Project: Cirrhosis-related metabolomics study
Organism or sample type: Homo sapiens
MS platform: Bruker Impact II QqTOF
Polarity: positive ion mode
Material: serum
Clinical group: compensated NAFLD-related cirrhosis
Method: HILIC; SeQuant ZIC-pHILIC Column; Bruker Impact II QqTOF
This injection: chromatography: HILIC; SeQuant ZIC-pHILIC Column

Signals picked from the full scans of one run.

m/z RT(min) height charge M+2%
132.102 26.43 6.8e2 - -
201.060 26.48 7.7e2 - -
128.070 26.50 7.4e2 - -
82.026 26.51 8.6e2 - -
141.039 26.51 7.0e2 - -
217.038 26.53 6.0e2 - -
329.210 26.53 5.9e2 - -
163.018 26.53 6.5e2 - -
116.986 26.54 5.2e2 - -
315.232 26.55 9.4e2 - -
305.968 26.55 5.8e2 - -
132.102 26.56 4.4e2 - -
173.984 26.58 4.8e2 - -
73.064 26.58 4.9e2 - -
141.039 26.60 5.8e2 - -
312.203 26.62 3.9e2 - -
219.052 26.66 4.6e2 - -
125.071 26.66 6.7e2 - -
173.985 26.67 5.9e2 - -
158.996 26.68 8.0e2 - -
177.008 26.68 6.6e2 - -
141.039 26.69 8.6e2 - -
172.990 26.70 4.7e2 - -
82.026 26.70 5.0e2 - -
305.966 26.71 6.0e2 - -
329.210 26.74 5.8e2 - -
172.987 26.75 6.1e2 - -
73.065 26.77 6.5e2 - -
201.060 26.77 7.2e2 - -
82.026 26.77 6.5e2 - -
329.210 26.78 6.0e2 - -
141.040 26.78 9.9e2 - -
163.018 26.81 7.7e2 - -
125.070 26.81 4.5e2 - -
177.006 26.81 5.8e2 - -
221.086 26.84 8.9e2 - -
315.231 26.86 9.6e2 - -
203.076 26.87 9.3e2 - -
116.986 26.87 4.4e2 - -
175.027 26.87 9.4e2 - -
159.050 26.91 1.3e3 - -
329.208 26.91 6.9e2 - -
305.966 26.94 4.9e2 - -
116.986 26.95 5.3e2 - -
173.985 26.95 5.2e2 - -
143.054 26.96 1.1e3 - -
315.231 26.96 1.0e3 - -
329.211 26.98 8.0e2 - -
217.037 26.99 7.1e2 - -
125.071 27.02 6.1e2 - -
177.006 27.02 5.2e2 - -
172.989 27.03 7.0e2 - -
140.067 27.03 4.1e2 - -
141.040 27.04 6.6e2 - -
81.031 27.05 8.1e2 - -
104.992 27.05 8.5e2 - -
173.984 27.06 6.2e2 - -
82.026 27.07 8.0e2 - -
116.986 27.07 4.8e2 - -
177.007 27.08 7.1e2 - -
158.996 27.09 8.1e2 - -
235.048 27.09 4.8e2 - -
132.101 27.10 4.9e2 - -
173.985 27.14 5.0e2 - -
126.054 27.14 4.9e2 - -
201.060 27.14 8.2e2 - -
219.070 27.15 6.1e2 - -
141.039 27.16 5.5e2 - -
219.054 27.16 4.8e2 - -
190.999 27.20 5.4e2 - -
159.050 27.21 8.6e2 - -
177.006 27.21 4.9e2 - -
116.071 27.21 4.7e2 - -
217.038 27.23 8.9e2 - -
158.995 27.28 6.6e2 - -
73.065 27.28 5.7e2 - -
141.039 27.37 4.4e2 - -
125.071 27.41 6.5e2 - -
149.023 27.41 1.3e3 - -
109.101 27.41 5.5e2 - -
221.115 27.41 5.2e2 - -
116.071 27.41 4.3e2 - -
277.180 27.42 5.7e2 - -
251.181 27.44 7.8e2 - -
393.240 27.47 1.4e3 - -
172.133 27.47 1.2e3 - -
205.085 27.47 6.5e2 - -
171.101 27.47 5.0e2 - -
313.143 27.47 7.9e2 - -
415.212 27.47 5.5e2 - -
111.117 27.47 4.7e2 - -
177.055 27.50 9.8e2 - -
193.158 27.50 5.5e2 - -
476.278 27.50 5.0e2 - -
194.115 27.50 4.9e2 - -
200.164 27.50 1.4e3 - -
338.341 27.51 1.0e3 - -
327.010 27.51 6.5e2 - -
114.092 27.51 5.6e2 - -
311.197 27.52 5.8e2 - -
433.233 27.53 7.6e2 - -
663.454 27.53 6.2e2 - -
327.006 27.55 6.0e2 - -
429.280 27.55 4.4e2 - -
432.241 27.56 3.7e2 - -
125.071 27.58 5.7e2 - -
107.967 27.59 1.3e3 - -
251.180 27.59 4.9e2 - -
681.482 27.60 8.8e2 - -
315.235 27.63 5.9e2 - -
313.141 27.63 7.0e2 - -
417.237 27.63 5.2e2 - -
329.004 27.64 6.8e2 - -
226.180 27.65 5.4e2 - -
131.117 27.66 3.9e2 - -
311.197 27.67 5.6e2 - -
155.974 27.67 5.4e2 - -
109.101 27.67 5.7e2 - -
311.201 27.68 5.6e2 - -
128.071 27.68 4.0e2 - -
211.168 27.69 1.2e3 - -
277.179 27.72 6.2e2 - -
222.146 27.72 4.7e2 - -
205.086 27.72 5.8e2 - -
412.253 27.72 3.8e2 - -
161.095 27.73 4.2e2 - -
229.198 27.74 1.4e3 - -
111.116 27.74 4.5e2 - -
417.239 27.75 5.9e2 - -
313.145 27.77 6.7e2 - -
432.236 27.78 5.3e2 - -
329.004 27.78 4.6e2 - -
327.008 27.86 7.8e2 - -
132.102 27.86 5.1e2 - -
193.158 27.87 7.4e2 - -
155.974 27.89 6.8e2 - -
315.231 27.91 8.7e2 - -
226.179 27.91 4.6e2 - -
229.180 27.92 6.5e2 - -
272.969 27.93 4.8e2 - -
313.143 27.94 8.6e2 - -
109.101 27.96 5.2e2 - -
663.454 27.97 6.3e2 - -
412.253 27.97 6.1e2 - -
125.071 27.98 4.0e2 - -
437.266 28.01 9.6e2 - -
98.975 28.01 6.0e2 - -
132.102 28.01 5.3e2 - -
205.085 28.03 4.7e2 - -
131.117 28.03 4.6e2 - -
476.277 28.07 7.9e2 - -
432.240 28.08 4.4e2 - -
315.231 28.10 6.3e2 - -
272.970 28.10 5.9e2 - -
419.256 28.10 5.9e2 - -
193.158 28.12 7.0e2 - -
429.282 28.13 7.1e2 - -
251.180 28.14 4.9e2 - -
417.240 28.15 8.1e2 - -
436.253 28.17 5.7e2 - -
453.281 28.19 4.2e2 - -
681.479 28.19 7.4e2 - -
663.459 28.19 4.9e2 - -
244.190 28.20 5.5e2 - -
680.480 28.23 1.5e3 - -
452.277 28.23 1.5e3 - -
177.055 28.23 7.4e2 - -
428.277 28.26 2.1e3 - -
155.106 28.26 6.3e2 - -
432.237 28.27 4.2e2 - -
453.283 28.28 5.1e2 - -
456.306 28.28 4.1e2 - -
476.276 28.29 8.1e2 - -
205.084 28.29 5.8e2 - -
125.071 28.29 4.3e2 - -
436.254 28.30 5.3e2 - -
437.265 28.32 1.1e3 - -
457.232 28.32 5.1e2 - -
115.112 28.33 1.1e3 - -
226.180 28.35 5.0e2 - -
415.212 28.36 6.7e2 - -
131.118 28.36 6.6e2 - -
419.258 28.38 6.4e2 - -
429.280 28.38 6.2e2 - -
453.281 28.39 4.4e2 - -
172.133 28.40 8.6e2 - -
432.236 28.41 4.8e2 - -
294.951 28.44 7.6e2 - -
394.244 28.44 7.8e2 - -
412.254 28.49 6.3e2 - -
246.206 28.51 1.8e3 - -
311.200 28.52 1.4e3 - -
338.342 28.52 1.4e3 - -
313.143 28.52 6.5e2 - -
104.071 28.54 6.2e2 - -
72.081 28.54 5.2e2 - -
456.307 28.54 5.9e2 - -
315.231 28.56 1.7e3 - -
313.273 28.56 5.7e2 - -
146.081 28.57 6.0e2 - -
